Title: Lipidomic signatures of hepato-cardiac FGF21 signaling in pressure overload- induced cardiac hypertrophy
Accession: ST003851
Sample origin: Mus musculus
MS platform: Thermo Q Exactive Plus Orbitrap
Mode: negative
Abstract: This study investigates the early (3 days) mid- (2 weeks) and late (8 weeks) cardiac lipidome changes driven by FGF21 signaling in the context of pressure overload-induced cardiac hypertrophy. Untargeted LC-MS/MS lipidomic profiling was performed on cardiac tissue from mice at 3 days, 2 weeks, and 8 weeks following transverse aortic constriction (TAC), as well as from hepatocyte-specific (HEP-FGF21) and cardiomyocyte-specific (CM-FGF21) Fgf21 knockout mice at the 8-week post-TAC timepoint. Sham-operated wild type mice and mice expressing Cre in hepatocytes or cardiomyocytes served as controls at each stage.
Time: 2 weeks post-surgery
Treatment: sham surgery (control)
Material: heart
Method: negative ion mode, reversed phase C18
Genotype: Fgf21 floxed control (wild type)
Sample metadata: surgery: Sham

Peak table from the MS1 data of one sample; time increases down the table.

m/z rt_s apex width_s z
448.157 126 8.7e4 5 -
245.004 126 8.5e4 5 -
433.012 126 8.2e4 40 -
432.162 126 2.3e5 7 1
546.139 126 8.0e4 6 -
245.004 128 7.1e4 4 -
401.881 129 1.4e5 49 -
458.177 130 9.7e4 4 -
554.383 131 1.6e5 10 1
162.892 132 1.8e5 39 -
430.178 132 1.0e5 6 -
161.893 132 8.3e4 15 -
358.996 132 7.0e4 39 -
490.786 133 1.3e5 8 -
156.894 133 1.3e5 14 -
337.030 133 1.2e5 8 -
230.988 133 9.1e4 12 -
308.998 133 8.9e4 10 -
423.008 133 7.6e4 37 -
429.037 133 7.1e4 8 -
421.012 133 6.9e4 12 -
527.015 133 6.3e4 35 -
401.042 133 6.3e4 9 -
160.973 133 1.6e5 10 -
332.827 133 1.5e5 11 -
341.004 133 1.4e5 9 -
343.853 133 1.4e5 8 -
642.397 133 1.4e5 5 -
491.784 133 9.0e4 9 -
409.165 133 8.7e4 8 -
305.023 133 8.3e4 9 -
567.062 133 7.7e4 7 -
190.887 133 7.5e4 15 -
363.009 133 6.9e4 39 -
601.031 133 6.8e4 10 -
501.036 133 6.8e4 9 -
206.942 133 6.6e4 10 -
255.026 133 6.2e4 9 -
367.004 133 6.2e4 39 -
424.157 134 2.9e5 7 1
